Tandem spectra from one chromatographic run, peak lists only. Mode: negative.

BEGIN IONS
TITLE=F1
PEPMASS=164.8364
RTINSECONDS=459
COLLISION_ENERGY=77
48.604 2
49.533 1
95.210 2
98.052 2
105.174 2
108.486 2
120.283 2
164.838 100
END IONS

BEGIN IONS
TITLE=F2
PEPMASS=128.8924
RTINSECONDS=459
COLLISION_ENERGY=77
128.859 1
128.892 100
129.039 1
129.056 1
END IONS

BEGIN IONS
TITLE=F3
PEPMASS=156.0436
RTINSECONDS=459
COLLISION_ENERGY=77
61.989 100
END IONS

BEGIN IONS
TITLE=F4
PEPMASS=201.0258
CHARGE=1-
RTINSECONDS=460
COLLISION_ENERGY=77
59.014 100
157.036 7
201.026 5
END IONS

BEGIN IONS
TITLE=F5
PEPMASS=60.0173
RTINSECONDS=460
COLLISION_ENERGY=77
60.017 100
END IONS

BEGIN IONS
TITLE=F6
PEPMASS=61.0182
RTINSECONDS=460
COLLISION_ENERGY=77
60.993 1
61.018 100
END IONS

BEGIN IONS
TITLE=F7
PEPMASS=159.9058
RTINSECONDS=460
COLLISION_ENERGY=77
61.989 100
63.993 4
159.906 39
END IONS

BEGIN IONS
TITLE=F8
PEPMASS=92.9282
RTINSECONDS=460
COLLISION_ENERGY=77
53.911 7
69.555 8
87.667 6
92.928 100
END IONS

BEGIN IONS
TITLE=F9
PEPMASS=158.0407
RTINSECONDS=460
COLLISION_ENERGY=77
45.994 3
61.989 100
END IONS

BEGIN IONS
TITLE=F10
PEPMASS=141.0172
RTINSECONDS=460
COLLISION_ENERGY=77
59.014 100
END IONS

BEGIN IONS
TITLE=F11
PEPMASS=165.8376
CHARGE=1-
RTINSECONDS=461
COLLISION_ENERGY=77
40.990 1
63.976 1
165.838 100
END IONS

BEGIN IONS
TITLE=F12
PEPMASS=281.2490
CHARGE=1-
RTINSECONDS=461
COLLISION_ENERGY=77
158.185 4
281.249 100
END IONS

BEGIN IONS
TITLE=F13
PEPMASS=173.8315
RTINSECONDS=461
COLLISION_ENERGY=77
46.795 12
78.945 12
86.547 14
117.273 13
155.948 17
167.632 14
173.832 100
END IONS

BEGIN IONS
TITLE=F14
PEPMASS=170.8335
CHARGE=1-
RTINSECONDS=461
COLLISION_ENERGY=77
64.955 1
127.038 1
154.122 1
170.834 100
END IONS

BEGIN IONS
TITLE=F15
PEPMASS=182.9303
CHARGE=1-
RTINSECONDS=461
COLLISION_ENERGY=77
45.994 3
61.989 100
182.930 26
END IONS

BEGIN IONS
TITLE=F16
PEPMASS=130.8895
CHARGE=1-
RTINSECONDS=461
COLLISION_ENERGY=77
45.053 1
85.065 1
87.045 1
96.002 1
130.890 100
END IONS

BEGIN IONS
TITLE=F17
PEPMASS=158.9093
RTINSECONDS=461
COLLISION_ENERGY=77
61.988 100
97.067 4
99.926 3
114.921 4
114.950 4
116.929 5
158.909 34
END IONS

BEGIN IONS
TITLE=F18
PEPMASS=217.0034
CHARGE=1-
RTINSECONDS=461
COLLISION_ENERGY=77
50.014 3
54.909 4
59.014 100
174.993 30
END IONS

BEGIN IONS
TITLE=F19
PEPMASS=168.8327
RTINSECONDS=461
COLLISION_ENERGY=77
118.753 1
126.904 2
132.046 1
168.837 100
END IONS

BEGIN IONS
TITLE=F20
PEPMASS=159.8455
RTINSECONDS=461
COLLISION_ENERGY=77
45.994 4
61.989 100
159.845 12
END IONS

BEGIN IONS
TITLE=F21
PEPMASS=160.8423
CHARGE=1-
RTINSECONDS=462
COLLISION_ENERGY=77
61.988 4
160.842 100
END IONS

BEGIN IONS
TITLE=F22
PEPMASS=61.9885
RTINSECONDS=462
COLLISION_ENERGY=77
45.994 9
61.989 100
END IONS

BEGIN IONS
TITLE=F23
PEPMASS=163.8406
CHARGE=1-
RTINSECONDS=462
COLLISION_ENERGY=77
95.971 2
102.121 2
109.996 2
163.841 100
END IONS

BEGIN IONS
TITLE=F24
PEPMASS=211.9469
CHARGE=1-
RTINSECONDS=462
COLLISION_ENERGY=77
61.988 100
63.993 4
211.947 16
END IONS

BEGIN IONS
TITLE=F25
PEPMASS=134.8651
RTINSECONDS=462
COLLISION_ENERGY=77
90.039 2
92.026 3
99.926 28
134.866 100
END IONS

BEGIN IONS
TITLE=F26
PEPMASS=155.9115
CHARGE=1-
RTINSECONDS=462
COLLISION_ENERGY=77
61.989 100
155.911 51
END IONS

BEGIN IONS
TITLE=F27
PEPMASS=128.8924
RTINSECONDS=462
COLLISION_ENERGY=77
89.901 1
128.892 100
END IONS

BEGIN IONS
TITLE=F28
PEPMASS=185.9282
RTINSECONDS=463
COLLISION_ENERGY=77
45.994 7
50.899 4
61.988 100
72.009 6
84.005 5
125.071 17
129.915 4
169.060 29
185.928 17
END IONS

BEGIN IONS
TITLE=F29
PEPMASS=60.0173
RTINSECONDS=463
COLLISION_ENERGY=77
59.014 1
60.017 100
END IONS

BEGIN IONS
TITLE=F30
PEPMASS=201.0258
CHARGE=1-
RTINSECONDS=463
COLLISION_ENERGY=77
59.014 100
157.036 7
201.026 8
END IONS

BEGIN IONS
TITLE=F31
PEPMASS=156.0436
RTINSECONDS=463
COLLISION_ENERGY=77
61.988 100
END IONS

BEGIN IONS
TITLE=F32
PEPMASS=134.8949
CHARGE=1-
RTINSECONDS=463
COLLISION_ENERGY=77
60.041 1
99.926 14
134.895 100
END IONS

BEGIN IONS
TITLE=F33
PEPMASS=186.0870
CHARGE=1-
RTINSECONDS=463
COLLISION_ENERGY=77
61.989 100
72.009 12
125.070 21
169.061 17
186.087 27
END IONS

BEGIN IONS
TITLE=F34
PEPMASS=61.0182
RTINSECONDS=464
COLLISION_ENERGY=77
61.018 100
END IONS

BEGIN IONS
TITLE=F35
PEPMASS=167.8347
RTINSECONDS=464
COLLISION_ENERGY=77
69.921 5
104.969 5
132.868 23
167.835 100
END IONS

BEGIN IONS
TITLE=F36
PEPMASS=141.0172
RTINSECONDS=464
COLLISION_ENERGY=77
59.014 100
END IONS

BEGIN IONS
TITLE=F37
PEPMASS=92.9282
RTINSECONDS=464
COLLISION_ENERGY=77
51.933 7
62.580 8
62.797 8
64.489 6
65.258 7
92.928 100
END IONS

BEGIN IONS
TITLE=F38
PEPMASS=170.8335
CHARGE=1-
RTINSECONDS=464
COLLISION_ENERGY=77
124.881 1
170.834 100
END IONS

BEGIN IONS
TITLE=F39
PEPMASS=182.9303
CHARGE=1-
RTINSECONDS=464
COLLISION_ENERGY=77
45.994 3
61.988 100
182.930 25
END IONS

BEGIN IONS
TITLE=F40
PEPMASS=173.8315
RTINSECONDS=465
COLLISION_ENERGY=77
41.375 17
42.313 15
44.362 15
45.754 16
54.314 15
92.175 17
155.946 20
173.831 100
END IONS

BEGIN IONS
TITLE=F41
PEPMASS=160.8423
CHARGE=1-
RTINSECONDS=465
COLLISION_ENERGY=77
61.988 4
116.929 2
160.842 100
END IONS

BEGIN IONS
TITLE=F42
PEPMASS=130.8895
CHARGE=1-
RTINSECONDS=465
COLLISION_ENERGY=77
85.066 1
87.045 1
130.890 100
END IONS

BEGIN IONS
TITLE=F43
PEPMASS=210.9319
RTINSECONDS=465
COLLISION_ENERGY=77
61.988 100
67.207 5
108.290 4
127.574 6
END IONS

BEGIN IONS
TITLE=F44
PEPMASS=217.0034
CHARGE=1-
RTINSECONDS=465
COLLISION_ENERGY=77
59.014 100
64.982 4
174.993 26
217.001 6
END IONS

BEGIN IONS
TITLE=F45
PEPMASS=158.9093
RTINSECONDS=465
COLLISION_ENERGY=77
51.043 4
59.014 6
61.988 100
62.985 5
116.929 8
137.923 5
158.909 41
END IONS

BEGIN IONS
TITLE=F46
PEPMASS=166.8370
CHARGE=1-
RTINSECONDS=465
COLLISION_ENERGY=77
61.910 4
76.970 7
166.836 100
END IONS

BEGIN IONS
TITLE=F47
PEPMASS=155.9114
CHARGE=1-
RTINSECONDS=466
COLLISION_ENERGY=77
45.994 4
61.988 100
155.911 50
END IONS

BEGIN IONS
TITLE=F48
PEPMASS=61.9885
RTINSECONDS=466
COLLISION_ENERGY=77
45.994 8
61.988 100
END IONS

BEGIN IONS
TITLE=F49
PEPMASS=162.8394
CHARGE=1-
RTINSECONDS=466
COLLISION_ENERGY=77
45.340 92
45.420 100
57.329 90
82.724 91
128.121 93
END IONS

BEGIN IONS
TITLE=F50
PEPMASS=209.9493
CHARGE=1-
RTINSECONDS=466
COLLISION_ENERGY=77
61.988 100
209.950 13
END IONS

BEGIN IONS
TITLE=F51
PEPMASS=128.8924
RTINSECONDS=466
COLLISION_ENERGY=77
128.859 1
128.892 100
END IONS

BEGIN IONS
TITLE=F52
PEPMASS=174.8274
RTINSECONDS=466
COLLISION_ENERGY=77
40.591 3
49.211 3
60.903 3
71.605 3
73.023 3
73.582 3
75.850 3
168.422 4
174.829 100
END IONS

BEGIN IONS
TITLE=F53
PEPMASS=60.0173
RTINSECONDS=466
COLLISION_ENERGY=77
60.017 100
END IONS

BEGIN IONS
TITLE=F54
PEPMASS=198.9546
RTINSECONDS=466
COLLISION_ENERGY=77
45.743 11
45.779 10
64.274 11
80.176 12
180.944 26
198.955 100
END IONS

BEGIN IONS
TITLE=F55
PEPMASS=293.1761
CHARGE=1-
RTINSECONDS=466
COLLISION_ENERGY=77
52.015 7
71.015 7
81.051 8
192.116 12
220.147 49
221.155 100
236.106 63
274.882 23
END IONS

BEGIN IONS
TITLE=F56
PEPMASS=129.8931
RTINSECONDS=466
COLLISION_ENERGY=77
50.943 3
79.872 4
129.893 100
END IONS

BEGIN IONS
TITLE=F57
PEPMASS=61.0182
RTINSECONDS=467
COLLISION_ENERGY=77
61.018 100
END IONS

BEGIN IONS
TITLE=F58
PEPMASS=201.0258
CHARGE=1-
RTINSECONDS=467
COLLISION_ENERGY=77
59.014 100
157.037 4
201.026 6
END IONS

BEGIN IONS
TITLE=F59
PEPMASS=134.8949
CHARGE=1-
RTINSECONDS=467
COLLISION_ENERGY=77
77.051 1
80.883 1
92.026 2
99.926 14
134.895 100
END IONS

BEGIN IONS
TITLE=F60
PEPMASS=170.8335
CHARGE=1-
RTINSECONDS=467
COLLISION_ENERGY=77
44.926 1
88.077 1
128.901 2
170.834 100
END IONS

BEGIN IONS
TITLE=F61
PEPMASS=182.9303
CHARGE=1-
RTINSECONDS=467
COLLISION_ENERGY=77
61.989 100
182.930 19
END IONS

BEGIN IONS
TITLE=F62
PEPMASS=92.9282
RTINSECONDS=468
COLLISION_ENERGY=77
47.780 8
76.051 6
92.928 100
END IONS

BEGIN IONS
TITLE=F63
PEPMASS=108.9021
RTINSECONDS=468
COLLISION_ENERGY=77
48.817 31
56.401 31
57.856 25
68.607 26
82.627 33
102.670 28
108.902 100
END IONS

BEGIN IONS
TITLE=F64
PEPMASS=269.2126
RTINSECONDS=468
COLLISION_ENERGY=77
53.323 11
62.020 11
76.490 12
131.660 13
269.213 100
END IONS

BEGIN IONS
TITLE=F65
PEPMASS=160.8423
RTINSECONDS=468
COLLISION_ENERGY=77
53.764 2
57.964 2
88.480 2
160.843 100
END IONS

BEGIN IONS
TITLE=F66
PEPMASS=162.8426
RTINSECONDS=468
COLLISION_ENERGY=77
43.618 2
49.434 2
68.134 2
130.710 2
162.840 100
END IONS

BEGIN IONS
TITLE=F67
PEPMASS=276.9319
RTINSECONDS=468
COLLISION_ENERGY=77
59.788 21
60.111 20
73.264 23
183.185 23
258.921 100
276.932 90
END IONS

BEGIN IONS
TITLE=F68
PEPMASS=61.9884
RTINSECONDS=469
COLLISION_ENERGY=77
45.994 7
61.989 100
END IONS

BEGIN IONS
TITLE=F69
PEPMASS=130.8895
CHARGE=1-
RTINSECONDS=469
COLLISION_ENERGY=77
85.066 1
87.045 8
113.025 1
130.890 100
END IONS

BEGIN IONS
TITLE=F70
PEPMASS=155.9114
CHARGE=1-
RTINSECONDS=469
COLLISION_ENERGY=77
61.989 100
155.912 43
END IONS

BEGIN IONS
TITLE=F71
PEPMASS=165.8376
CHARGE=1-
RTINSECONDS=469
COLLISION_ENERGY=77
53.968 6
60.121 5
65.145 5
73.034 5
151.763 5
156.599 5
165.838 100
END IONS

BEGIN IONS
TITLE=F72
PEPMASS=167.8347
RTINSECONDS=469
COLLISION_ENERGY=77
66.515 17
97.342 17
119.934 20
142.130 18
167.835 100
END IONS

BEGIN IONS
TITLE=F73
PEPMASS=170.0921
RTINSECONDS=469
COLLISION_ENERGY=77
72.010 55
92.912 21
149.934 18
153.066 100
170.093 68
END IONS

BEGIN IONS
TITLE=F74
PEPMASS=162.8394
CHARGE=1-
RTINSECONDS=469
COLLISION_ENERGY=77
43.071 2
47.792 2
51.530 2
59.503 2
67.814 2
69.425 2
139.593 2
162.840 100
END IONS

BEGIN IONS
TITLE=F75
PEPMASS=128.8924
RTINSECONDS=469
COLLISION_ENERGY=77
57.980 1
85.029 1
128.892 100
END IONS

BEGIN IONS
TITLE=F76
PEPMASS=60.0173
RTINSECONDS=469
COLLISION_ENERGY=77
60.017 100
END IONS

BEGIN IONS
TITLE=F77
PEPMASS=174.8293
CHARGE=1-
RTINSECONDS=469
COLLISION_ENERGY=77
47.839 13
50.333 11
69.623 12
76.971 11
80.243 12
94.276 13
99.367 13
121.596 12
156.944 14
174.828 100
END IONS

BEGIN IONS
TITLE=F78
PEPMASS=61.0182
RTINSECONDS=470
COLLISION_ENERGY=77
61.018 100
END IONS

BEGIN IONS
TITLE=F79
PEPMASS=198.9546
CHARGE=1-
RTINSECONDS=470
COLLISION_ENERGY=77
76.693 10
103.727 9
104.082 9
120.292 9
180.945 28
198.955 100
END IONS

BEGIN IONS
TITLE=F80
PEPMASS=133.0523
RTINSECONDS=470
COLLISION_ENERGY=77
43.416 4
49.579 5
61.884 5
95.638 6
133.052 100
END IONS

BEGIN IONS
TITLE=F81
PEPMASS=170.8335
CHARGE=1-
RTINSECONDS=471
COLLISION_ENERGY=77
45.922 5
63.013 5
70.051 5
149.124 5
170.833 100
END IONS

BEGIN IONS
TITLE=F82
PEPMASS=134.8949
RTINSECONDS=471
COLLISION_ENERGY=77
92.026 5
99.926 14
134.895 100
END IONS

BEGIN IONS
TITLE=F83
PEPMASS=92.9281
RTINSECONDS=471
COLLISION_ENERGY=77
45.942 7
81.098 7
92.928 100
END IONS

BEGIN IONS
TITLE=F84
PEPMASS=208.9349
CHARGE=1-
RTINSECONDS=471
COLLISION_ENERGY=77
50.651 84
65.882 78
77.033 89
142.368 79
191.276 100
END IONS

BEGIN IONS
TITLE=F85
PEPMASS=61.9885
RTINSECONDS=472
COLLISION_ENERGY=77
45.994 7
61.989 100
END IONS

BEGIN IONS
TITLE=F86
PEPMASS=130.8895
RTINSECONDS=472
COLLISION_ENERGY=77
69.035 2
83.969 1
87.045 25
113.025 1
130.890 100
END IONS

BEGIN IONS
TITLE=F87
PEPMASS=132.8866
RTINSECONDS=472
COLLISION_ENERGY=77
75.995 2
115.005 2
132.887 100
END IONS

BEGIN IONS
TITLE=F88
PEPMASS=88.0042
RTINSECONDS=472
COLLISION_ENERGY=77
40.300 65
54.126 68
56.220 68
60.646 64
77.079 67
88.004 100
END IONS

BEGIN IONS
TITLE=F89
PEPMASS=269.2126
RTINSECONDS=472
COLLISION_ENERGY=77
183.857 16
183.878 15
269.213 100
END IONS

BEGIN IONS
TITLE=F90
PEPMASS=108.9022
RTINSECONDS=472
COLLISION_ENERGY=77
49.004 48
52.141 44
58.600 46
103.471 47
108.903 100
END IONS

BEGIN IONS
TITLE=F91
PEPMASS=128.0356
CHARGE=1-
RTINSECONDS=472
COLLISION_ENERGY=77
82.030 1
128.036 100
END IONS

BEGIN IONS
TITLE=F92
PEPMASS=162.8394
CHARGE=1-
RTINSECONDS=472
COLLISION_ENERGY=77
49.311 2
49.769 2
55.467 2
58.466 2
66.950 3
70.840 2
82.450 2
162.840 100
END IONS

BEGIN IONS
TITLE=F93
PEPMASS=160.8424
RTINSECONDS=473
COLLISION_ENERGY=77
57.468 2
96.871 2
102.092 2
110.385 2
137.695 2
160.843 100
END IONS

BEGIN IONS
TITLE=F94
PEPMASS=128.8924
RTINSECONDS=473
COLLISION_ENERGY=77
41.961 1
85.030 2
128.893 100
END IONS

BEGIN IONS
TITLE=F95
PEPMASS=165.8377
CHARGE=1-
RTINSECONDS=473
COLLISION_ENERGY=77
61.100 7
68.101 7
68.422 6
70.171 7
100.789 6
127.749 6
134.856 6
165.838 100
END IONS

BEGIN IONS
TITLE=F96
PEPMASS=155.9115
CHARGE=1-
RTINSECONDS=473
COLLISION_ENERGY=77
61.989 100
155.912 38
END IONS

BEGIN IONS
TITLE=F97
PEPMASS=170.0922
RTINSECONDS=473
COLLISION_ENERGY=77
55.154 27
66.617 21
67.644 28
72.009 37
84.640 20
129.256 26
146.796 23
153.066 100
170.092 58
END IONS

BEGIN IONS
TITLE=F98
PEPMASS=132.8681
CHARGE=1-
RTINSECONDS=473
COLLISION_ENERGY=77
115.004 7
130.119 4
132.868 100
END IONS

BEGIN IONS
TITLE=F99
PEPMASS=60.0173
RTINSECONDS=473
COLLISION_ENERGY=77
60.017 100
END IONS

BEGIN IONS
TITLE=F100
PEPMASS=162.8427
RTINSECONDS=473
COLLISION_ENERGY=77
47.816 2
50.732 1
56.622 2
87.111 1
108.456 2
118.993 2
151.471 1
162.840 100
END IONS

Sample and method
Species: Escherichia coli
MS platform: Thermo Orbitrap Exploris 240
Preparation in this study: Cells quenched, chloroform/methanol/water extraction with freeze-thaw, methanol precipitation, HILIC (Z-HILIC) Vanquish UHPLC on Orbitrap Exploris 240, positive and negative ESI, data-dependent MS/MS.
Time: 4 h
Material: bacterial cell pellet
Dose: 4x MIC
Strain: clinical isolate
Title: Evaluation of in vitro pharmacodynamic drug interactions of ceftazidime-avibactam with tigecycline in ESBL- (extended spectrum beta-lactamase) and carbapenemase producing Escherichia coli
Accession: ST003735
